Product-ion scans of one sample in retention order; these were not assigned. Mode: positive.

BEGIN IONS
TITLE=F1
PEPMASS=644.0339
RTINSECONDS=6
325.202 15
444.233 21
449.501 18
519.951 19
552.323 32
581.990 41
586.835 15
601.858 19
602.025 100
622.062 37
641.005 80
641.515 25
END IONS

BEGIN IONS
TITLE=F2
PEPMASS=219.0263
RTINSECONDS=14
109.020 5
125.992 5
154.057 7
161.026 9
169.028 6
175.055 6
182.031 10
191.038 7
193.047 8
194.058 5
200.045 45
207.030 5
209.050 16
219.026 100
END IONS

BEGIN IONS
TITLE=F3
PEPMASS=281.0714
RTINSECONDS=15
159.002 12
161.025 14
162.044 23
183.048 56
191.040 23
192.054 100
193.053 31
200.043 57
209.052 12
219.018 20
262.126 15
263.054 19
272.065 21
281.071 53
END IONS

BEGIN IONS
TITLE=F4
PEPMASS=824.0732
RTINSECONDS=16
203.053 100
204.060 13
205.066 13
365.105 13
453.027 5
475.027 5
487.075 6
529.052 5
644.009 76
645.016 13
646.011 5
697.056 5
781.623 6
793.940 5
END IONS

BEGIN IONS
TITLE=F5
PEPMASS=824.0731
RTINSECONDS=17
203.051 100
204.055 13
205.062 5
351.003 4
622.037 7
623.460 6
644.008 74
644.100 6
645.015 28
710.975 6
END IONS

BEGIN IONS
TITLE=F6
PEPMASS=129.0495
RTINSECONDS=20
78.990 4
83.005 3
84.040 9
86.967 4
88.023 5
107.080 3
111.964 4
112.082 8
113.068 4
125.000 5
129.050 100
END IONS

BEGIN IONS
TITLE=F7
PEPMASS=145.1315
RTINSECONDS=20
93.009 7
106.004 10
127.046 8
128.105 23
145.129 100
END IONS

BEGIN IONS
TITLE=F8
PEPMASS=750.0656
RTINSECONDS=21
129.050 100
130.054 15
212.056 11
306.922 8
365.074 10
383.790 7
500.078 7
561.921 8
596.596 9
620.935 9
634.866 8
644.000 13
689.982 8
729.930 8
END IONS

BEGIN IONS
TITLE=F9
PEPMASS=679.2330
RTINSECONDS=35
164.922 10
333.967 12
337.101 34
338.111 11
365.133 100
375.260 7
483.900 12
502.974 8
543.998 8
588.416 7
592.226 7
604.869 7
605.811 7
677.136 7
END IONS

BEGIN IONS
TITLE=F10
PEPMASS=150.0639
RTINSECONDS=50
105.031 100
106.035 30
117.090 23
122.011 22
128.019 33
132.001 32
132.099 49
140.032 48
END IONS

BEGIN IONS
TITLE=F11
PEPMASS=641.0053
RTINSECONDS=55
190.019 33
282.092 40
298.965 33
354.881 29
360.803 31
399.812 41
431.486 40
449.717 29
516.852 31
540.011 50
602.019 100
613.750 31
626.876 55
641.013 38
END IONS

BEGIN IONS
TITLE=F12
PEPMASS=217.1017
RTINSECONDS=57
105.026 14
152.948 7
176.043 8
178.995 5
193.011 10
193.973 9
194.989 9
195.046 7
199.091 10
204.101 11
215.022 15
217.104 100
END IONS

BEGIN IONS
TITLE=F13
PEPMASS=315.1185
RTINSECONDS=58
105.031 11
149.057 100
150.060 12
151.077 4
END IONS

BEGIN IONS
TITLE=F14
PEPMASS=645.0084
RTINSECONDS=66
181.096 20
201.051 21
334.090 19
337.102 66
406.869 24
430.926 18
475.037 33
500.008 31
561.104 15
579.800 15
586.721 23
606.937 26
642.888 19
645.010 100
END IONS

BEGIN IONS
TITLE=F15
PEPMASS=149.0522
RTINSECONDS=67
105.028 100
114.018 39
126.038 93
131.998 54
END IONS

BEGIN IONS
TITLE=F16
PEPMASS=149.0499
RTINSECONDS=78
97.986 24
105.030 100
107.035 28
131.998 30
135.010 22
END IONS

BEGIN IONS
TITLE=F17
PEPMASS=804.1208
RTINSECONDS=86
183.100 100
184.106 7
185.097 7
328.375 6
445.222 6
456.921 5
512.789 6
561.971 7
602.267 7
619.961 6
622.011 14
644.011 15
656.564 7
706.864 6
END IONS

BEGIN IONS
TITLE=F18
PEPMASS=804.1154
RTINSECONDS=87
182.175 5
183.066 5
183.099 100
184.099 19
484.920 7
622.021 13
629.771 5
644.012 14
668.443 5
669.909 9
678.731 5
718.871 6
763.032 5
786.534 5
END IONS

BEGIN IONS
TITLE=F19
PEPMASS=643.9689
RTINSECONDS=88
315.114 26
334.099 27
412.807 32
450.652 33
463.423 36
529.984 25
537.709 27
549.090 32
550.005 25
561.918 24
622.029 29
637.904 35
641.001 100
641.495 24
END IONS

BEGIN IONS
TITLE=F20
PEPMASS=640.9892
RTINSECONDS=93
129.053 82
149.055 73
270.829 49
349.070 62
393.969 49
407.077 47
455.389 58
487.549 44
492.929 69
528.757 49
544.409 64
602.024 93
622.034 100
638.217 56
END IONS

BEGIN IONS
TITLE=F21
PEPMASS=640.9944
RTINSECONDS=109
278.905 54
324.970 48
337.103 90
428.896 65
481.085 52
519.305 48
541.968 48
551.839 58
557.731 42
571.411 62
580.962 46
583.981 44
602.018 100
640.998 83
END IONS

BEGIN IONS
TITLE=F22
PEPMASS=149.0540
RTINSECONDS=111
105.030 13
132.003 3
137.001 5
149.057 100
END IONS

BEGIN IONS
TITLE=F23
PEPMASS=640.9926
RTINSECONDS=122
280.062 64
309.048 79
309.111 64
391.081 70
405.942 67
454.987 73
476.526 61
547.009 70
555.942 94
567.969 76
600.959 100
601.982 70
603.034 97
621.151 73
END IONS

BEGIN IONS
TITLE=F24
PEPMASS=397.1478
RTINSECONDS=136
85.022 8
142.949 5
149.985 7
185.094 6
225.087 8
235.090 5
237.102 4
249.088 6
255.003 6
266.977 6
315.048 8
337.104 23
367.138 4
397.145 100
END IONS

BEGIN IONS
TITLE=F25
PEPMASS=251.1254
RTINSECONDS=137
121.062 4
179.123 5
195.048 5
209.117 4
216.063 5
232.079 3
251.125 100
END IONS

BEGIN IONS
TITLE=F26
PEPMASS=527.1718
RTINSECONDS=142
211.058 7
297.033 10
307.109 11
319.968 8
464.681 9
465.203 11
478.560 9
481.053 9
483.124 8
497.055 8
506.140 9
507.252 9
525.164 10
527.173 100
END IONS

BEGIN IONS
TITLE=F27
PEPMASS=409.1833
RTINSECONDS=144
124.038 6
127.011 6
189.096 10
201.119 12
209.118 5
242.086 11
243.052 8
266.981 6
269.050 8
298.055 11
338.110 8
392.034 6
407.187 74
409.181 100
END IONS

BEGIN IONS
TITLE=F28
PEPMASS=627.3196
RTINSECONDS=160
177.050 12
251.058 10
261.969 10
360.041 11
365.125 9
418.148 9
433.757 10
442.768 12
457.996 9
459.108 11
477.997 9
624.034 100
625.038 25
627.324 23
END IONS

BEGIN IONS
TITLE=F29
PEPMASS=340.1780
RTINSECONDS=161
105.029 10
137.045 5
163.073 9
192.978 5
206.081 4
252.911 5
270.130 4
279.126 5
283.088 4
320.856 4
338.110 100
338.345 4
340.180 82
END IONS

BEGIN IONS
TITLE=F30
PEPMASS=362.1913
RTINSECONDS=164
89.058 5
133.080 5
163.070 9
164.075 5
187.039 5
221.123 8
233.074 5
252.141 6
255.914 6
285.067 5
309.074 11
333.119 7
338.754 7
362.190 100
END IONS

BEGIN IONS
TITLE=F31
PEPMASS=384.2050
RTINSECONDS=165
144.072 3
145.018 3
166.081 4
227.090 3
236.043 2
263.121 3
270.725 4
290.301 2
318.086 2
336.131 2
359.248 3
381.699 2
382.194 4
384.208 100
END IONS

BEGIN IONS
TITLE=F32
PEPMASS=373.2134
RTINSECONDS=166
89.057 63
133.085 58
135.114 22
137.095 20
144.074 77
149.058 23
166.090 54
175.144 19
188.101 31
193.157 40
211.169 100
339.005 20
349.003 28
360.011 19
END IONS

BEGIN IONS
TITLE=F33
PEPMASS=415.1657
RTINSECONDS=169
89.054 22
155.098 9
166.093 7
177.112 16
227.056 42
245.030 7
245.073 38
246.080 12
246.983 7
263.080 71
288.140 9
313.111 7
413.207 18
415.162 100
END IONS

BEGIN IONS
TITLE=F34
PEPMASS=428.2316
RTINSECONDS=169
89.058 7
166.088 7
234.008 5
247.099 3
294.034 3
312.973 4
345.095 4
365.136 3
373.159 4
409.748 3
417.242 6
425.717 3
426.225 5
428.234 100
END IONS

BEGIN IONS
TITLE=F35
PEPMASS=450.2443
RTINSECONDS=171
89.061 4
124.079 3
133.085 6
144.079 4
166.083 3
232.134 6
276.152 3
337.103 3
421.024 2
439.278 5
447.235 3
447.740 7
448.292 3
450.246 100
END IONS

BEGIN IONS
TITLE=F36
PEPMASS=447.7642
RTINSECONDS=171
89.056 77
127.109 64
133.082 85
188.099 85
210.128 64
218.095 79
238.077 100
293.102 64
323.195 67
348.194 67
390.152 69
405.015 77
411.125 77
439.255 67
END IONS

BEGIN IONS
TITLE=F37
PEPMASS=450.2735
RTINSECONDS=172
89.055 100
102.063 44
105.048 27
124.080 53
133.083 91
146.088 26
155.096 33
164.120 23
177.114 98
291.117 21
348.109 21
389.192 21
402.008 21
412.979 23
END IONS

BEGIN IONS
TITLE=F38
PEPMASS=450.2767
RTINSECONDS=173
89.055 100
133.082 34
155.999 9
177.110 24
183.955 10
191.091 13
221.137 26
229.078 11
282.986 9
375.109 9
385.163 10
408.929 10
413.281 10
417.061 10
END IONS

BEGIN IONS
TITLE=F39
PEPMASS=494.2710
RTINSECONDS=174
89.054 4
151.038 3
232.133 3
254.142 3
298.165 2
313.081 2
389.091 2
457.284 2
483.283 2
483.792 3
484.118 2
491.260 5
491.769 6
494.270 100
END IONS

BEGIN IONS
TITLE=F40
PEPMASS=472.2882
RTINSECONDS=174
89.057 51
133.083 100
155.094 20
157.074 20
177.111 69
188.107 20
199.126 44
287.168 25
378.027 22
397.250 20
406.034 20
415.122 22
469.256 29
470.210 24
END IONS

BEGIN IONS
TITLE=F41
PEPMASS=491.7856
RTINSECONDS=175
89.057 100
133.082 73
134.089 42
155.093 45
177.105 44
203.042 59
216.126 42
221.139 44
232.129 66
331.077 44
372.140 42
477.209 55
488.555 61
488.912 55
END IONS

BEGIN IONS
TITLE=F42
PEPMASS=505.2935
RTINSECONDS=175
89.057 12
133.084 18
144.077 22
177.111 10
188.104 17
211.119 10
233.076 20
249.045 11
267.051 25
285.059 26
295.049 100
296.050 11
313.059 39
459.135 24
END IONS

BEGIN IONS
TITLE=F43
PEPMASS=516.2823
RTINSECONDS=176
121.099 6
175.141 5
211.169 23
213.184 4
303.129 6
305.157 5
307.102 5
309.170 5
479.740 4
505.740 4
513.269 5
513.772 8
514.277 5
516.284 100
END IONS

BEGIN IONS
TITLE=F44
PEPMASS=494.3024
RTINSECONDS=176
89.055 11
133.083 12
177.115 12
249.042 14
267.054 45
268.055 8
285.023 15
285.062 41
301.096 9
303.030 100
305.026 13
311.073 12
459.130 47
460.127 11
END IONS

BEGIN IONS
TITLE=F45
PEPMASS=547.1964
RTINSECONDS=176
233.078 14
337.105 100
338.112 20
END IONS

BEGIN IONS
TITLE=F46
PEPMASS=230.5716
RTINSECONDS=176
105.030 100
106.032 7
145.014 13
149.057 21
150.060 10
160.989 16
163.025 16
179.001 32
180.000 4
197.010 33
207.052 30
215.023 19
225.064 11
226.065 6
END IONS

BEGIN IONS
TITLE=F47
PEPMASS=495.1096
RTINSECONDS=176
197.012 15
267.053 61
268.055 12
285.024 35
285.065 32
287.017 12
301.096 18
303.029 100
305.028 22
311.083 18
459.131 45
460.134 9
493.177 19
495.114 11
END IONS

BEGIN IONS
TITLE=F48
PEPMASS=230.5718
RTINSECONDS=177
105.030 100
121.065 5
145.018 5
149.063 15
160.989 22
163.024 16
179.001 19
180.008 5
193.118 4
197.014 10
207.052 6
212.091 6
215.024 11
217.037 4
END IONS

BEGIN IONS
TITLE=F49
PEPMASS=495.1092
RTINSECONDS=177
197.011 10
215.022 20
233.078 9
267.052 86
283.092 12
285.019 26
285.065 61
303.031 100
305.023 42
307.035 10
311.077 18
459.132 82
460.135 18
461.147 9
END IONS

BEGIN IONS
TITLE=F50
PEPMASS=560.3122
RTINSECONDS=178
133.085 6
232.133 3
251.077 2
283.097 2
351.175 2
351.198 3
365.020 3
493.134 2
508.837 2
540.728 2
557.302 4
557.797 4
558.341 8
560.310 100
END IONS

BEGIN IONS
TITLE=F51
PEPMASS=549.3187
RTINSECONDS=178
233.079 13
337.106 100
338.110 17
END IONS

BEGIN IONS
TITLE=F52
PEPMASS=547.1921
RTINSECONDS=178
133.082 6
233.083 15
337.105 100
338.106 18
END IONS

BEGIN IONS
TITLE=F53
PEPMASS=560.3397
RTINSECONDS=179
89.049 26
124.075 36
131.067 37
133.084 81
161.131 25
163.082 26
164.103 37
177.109 94
221.143 53
337.106 100
338.113 32
351.216 28
390.228 32
557.795 67
END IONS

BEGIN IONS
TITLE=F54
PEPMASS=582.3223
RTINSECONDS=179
122.060 5
133.084 12
166.089 6
210.107 5
305.163 5
381.949 5
403.974 5
552.600 5
553.479 8
571.329 9
579.315 13
579.821 7
579.853 5
582.324 100
END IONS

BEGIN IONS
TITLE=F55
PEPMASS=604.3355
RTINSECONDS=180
133.086 10
193.119 4
285.130 4
294.129 3
320.680 4
337.104 6
417.014 4
546.705 4
564.094 4
601.328 10
601.847 5
601.876 5
602.344 5
604.335 100
END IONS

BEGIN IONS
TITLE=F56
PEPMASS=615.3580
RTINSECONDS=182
89.056 93
133.084 50
144.075 100
187.108 44
275.098 31
287.063 33
303.113 34
305.139 32
307.166 48
335.175 31
336.095 32
337.104 45
414.254 45
438.327 31
END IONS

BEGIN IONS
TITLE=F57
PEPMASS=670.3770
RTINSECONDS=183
133.084 25
232.124 11
276.166 11
316.140 11
352.224 15
359.199 13
489.037 11
572.425 11
588.650 11
622.029 14
662.104 12
667.349 13
668.407 21
670.379 100
END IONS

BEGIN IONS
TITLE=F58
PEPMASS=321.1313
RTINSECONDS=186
125.058 7
125.094 6
141.067 6
240.147 7
253.011 7
265.143 6
265.219 6
278.113 5
278.135 6
299.142 6
303.192 5
319.108 5
319.155 10
321.129 100
END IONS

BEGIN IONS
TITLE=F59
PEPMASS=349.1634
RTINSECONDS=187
84.042 9
131.045 9
203.968 8
211.123 12
226.916 8
228.918 9
250.145 8
267.062 11
309.080 8
313.165 9
335.156 10
341.026 8
347.187 9
349.161 100
END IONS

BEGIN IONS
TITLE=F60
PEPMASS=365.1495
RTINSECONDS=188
105.030 52
141.087 50
165.100 82
168.921 50
178.978 55
205.070 77
221.992 68
249.105 93
267.168 61
289.032 55
291.116 52
291.178 55
349.208 57
363.175 100
END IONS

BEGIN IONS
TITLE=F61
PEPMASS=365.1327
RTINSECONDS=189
123.043 3
123.082 2
173.124 3
175.131 2
177.088 3
275.215 3
282.135 2
299.095 2
305.141 3
331.123 3
342.038 2
345.215 2
363.189 12
365.138 100
END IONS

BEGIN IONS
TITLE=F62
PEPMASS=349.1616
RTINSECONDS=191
93.064 5
165.088 5
196.027 9
220.911 4
256.111 7
269.022 5
287.081 4
307.209 5
309.175 7
333.202 6
342.969 4
347.140 7
347.196 4
349.160 100
END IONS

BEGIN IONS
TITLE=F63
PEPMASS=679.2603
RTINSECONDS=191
83.046 10
258.086 11
292.059 10
303.166 10
315.199 9
337.102 54
338.102 13
365.140 100
366.149 15
367.144 20
380.094 10
485.112 10
656.535 10
677.382 13
END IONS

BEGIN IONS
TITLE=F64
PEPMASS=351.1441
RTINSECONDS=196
149.058 69
179.067 20
182.077 23
214.996 20
237.124 20
281.033 33
291.122 31
294.123 25
299.166 28
324.028 27
334.108 24
340.900 34
349.190 25
351.143 100
END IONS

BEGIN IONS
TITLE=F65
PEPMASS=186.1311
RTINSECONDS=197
75.021 14
89.025 8
98.978 7
107.051 8
116.995 7
127.092 23
128.094 7
144.991 7
145.103 47
146.026 10
163.113 100
165.116 17
181.129 11
186.129 31
END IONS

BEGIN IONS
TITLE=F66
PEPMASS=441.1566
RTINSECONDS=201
115.036 7
172.023 7
183.048 8
213.183 12
229.102 8
283.105 8
287.200 17
324.120 10
326.069 9
348.836 7
397.986 9
399.076 7
439.219 18
441.157 100
END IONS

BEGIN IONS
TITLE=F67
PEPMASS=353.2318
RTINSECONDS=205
97.059 8
223.132 7
230.018 9
258.098 8
298.732 7
298.986 8
299.066 8
329.061 7
331.051 10
331.071 11
333.041 8
335.107 9
346.178 9
353.232 100
END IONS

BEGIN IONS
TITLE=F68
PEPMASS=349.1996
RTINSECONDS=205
113.096 10
117.093 10
231.151 10
258.094 9
262.085 8
284.974 9
289.307 11
296.104 7
320.082 7
331.065 7
347.108 7
347.148 37
347.670 8
349.202 100
END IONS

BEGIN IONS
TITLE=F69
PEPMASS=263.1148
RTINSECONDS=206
261.110 100
263.112 25
END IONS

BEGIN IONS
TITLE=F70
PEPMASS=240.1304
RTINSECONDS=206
105.029 23
117.088 12
163.074 100
164.079 7
END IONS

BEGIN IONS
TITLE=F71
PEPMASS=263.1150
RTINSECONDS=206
261.110 100
263.115 27
END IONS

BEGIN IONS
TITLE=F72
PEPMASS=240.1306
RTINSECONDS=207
105.030 30
117.089 14
123.039 5
163.074 100
164.079 8
END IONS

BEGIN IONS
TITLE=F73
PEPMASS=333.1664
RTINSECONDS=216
102.052 8
123.020 7
149.024 10
149.058 100
166.130 7
173.115 18
197.047 9
214.915 7
267.068 7
277.130 8
297.278 9
304.129 9
324.073 11
333.166 42
END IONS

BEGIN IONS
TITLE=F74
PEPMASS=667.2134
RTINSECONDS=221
337.105 47
338.106 7
353.101 100
354.103 20
END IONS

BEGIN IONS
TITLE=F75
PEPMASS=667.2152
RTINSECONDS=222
337.106 68
338.112 11
351.181 6
353.098 100
354.106 35
355.107 5
436.973 5
531.050 4
622.041 5
END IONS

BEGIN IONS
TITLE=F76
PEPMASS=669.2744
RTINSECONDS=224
218.056 6
337.107 100
338.105 23
353.097 88
354.108 11
430.211 6
489.213 7
504.890 6
606.043 9
608.992 7
609.262 8
610.253 10
622.027 14
669.271 97
END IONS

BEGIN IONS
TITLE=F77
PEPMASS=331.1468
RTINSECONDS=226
86.090 6
149.058 100
150.062 8
165.052 25
173.110 7
181.118 6
201.150 11
257.963 7
266.906 7
266.961 8
267.076 7
277.141 7
277.218 10
307.149 6
END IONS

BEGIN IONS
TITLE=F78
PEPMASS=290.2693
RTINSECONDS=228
111.076 8
165.114 5
181.981 5
216.074 7
226.919 9
227.877 6
235.236 7
239.034 9
245.144 10
247.010 12
252.125 7
253.182 6
263.075 5
290.271 100
END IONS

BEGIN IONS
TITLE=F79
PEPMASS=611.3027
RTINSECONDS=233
185.024 9
227.136 14
266.051 9
337.106 17
365.130 12
367.133 10
423.200 12
424.199 10
469.151 11
532.303 10
558.032 10
567.208 13
609.253 10
611.309 100
END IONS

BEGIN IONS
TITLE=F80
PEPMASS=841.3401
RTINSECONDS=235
239.139 9
293.170 11
326.141 10
479.045 8
480.276 8
600.453 8
661.282 8
663.241 8
721.313 8
781.324 43
781.480 9
782.340 14
786.685 8
841.349 100
END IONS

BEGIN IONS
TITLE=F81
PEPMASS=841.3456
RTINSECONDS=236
279.168 5
297.196 4
330.083 4
371.081 4
400.134 4
538.340 4
705.407 6
711.243 5
721.306 7
781.320 22
782.312 10
783.329 6
811.403 6
841.342 100
END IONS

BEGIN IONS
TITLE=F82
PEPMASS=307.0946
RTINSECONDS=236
189.111 12
200.878 6
213.047 7
218.858 6
227.055 9
236.102 7
241.081 8
245.075 6
265.045 7
272.113 6
289.188 9
301.031 9
305.165 11
307.097 100
END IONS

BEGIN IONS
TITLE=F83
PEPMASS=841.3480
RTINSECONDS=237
97.061 5
366.972 5
391.081 4
483.360 5
661.289 7
664.027 8
676.886 9
705.972 6
715.985 5
721.310 16
781.321 19
782.317 5
783.322 5
841.344 100
END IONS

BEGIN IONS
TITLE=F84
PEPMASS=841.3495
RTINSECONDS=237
271.098 4
327.999 4
422.206 4
481.228 5
544.978 4
701.541 4
721.301 6
781.323 21
782.322 5
783.049 4
783.314 5
805.962 4
836.419 5
841.344 100
END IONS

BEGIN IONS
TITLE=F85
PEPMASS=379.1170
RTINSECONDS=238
107.086 10
151.063 8
180.032 8
227.026 8
237.169 8
279.094 12
309.169 8
354.869 8
361.234 10
362.210 9
368.978 11
373.064 9
377.288 12
379.119 100
END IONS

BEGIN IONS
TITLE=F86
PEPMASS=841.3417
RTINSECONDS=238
183.114 7
192.056 6
280.181 11
421.209 6
429.162 7
556.554 6
644.017 11
644.685 7
714.706 8
721.290 11
722.306 6
781.328 16
839.343 9
841.346 100
END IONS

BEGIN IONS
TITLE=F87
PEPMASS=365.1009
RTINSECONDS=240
115.048 3
149.047 3
153.092 5
159.014 5
180.984 9
231.191 6
257.102 4
277.026 4
310.113 6
337.983 5
363.179 7
363.216 7
363.262 5
365.100 100
END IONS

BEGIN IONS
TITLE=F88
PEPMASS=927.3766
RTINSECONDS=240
195.119 11
227.148 7
369.186 8
376.039 8
562.676 8
648.798 10
745.075 8
807.358 8
813.080 8
845.011 7
867.226 8
867.365 30
922.994 8
927.382 100
END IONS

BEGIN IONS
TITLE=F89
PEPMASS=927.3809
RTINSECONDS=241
310.172 4
360.971 3
542.622 5
628.309 5
687.314 3
715.126 3
747.336 7
748.333 6
807.329 4
867.369 12
868.357 8
869.393 6
874.965 5
927.387 100
END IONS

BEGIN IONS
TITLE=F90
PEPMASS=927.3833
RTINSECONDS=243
165.086 4
337.106 4
425.238 4
435.256 4
438.258 4
597.949 4
603.848 4
743.266 5
807.344 6
859.112 4
867.358 9
868.354 8
919.496 4
927.383 100
END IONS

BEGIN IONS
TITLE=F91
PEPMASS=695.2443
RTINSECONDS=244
227.012 6
273.129 6
286.062 6
337.096 12
381.128 100
382.059 6
382.134 25
383.131 7
387.235 7
410.179 7
540.802 6
578.159 7
646.321 6
661.362 6
END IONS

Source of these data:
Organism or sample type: Homo sapiens
MS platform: maXis
Clinical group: healthy
Material: feces
Project: DrugMetabolism
Tags: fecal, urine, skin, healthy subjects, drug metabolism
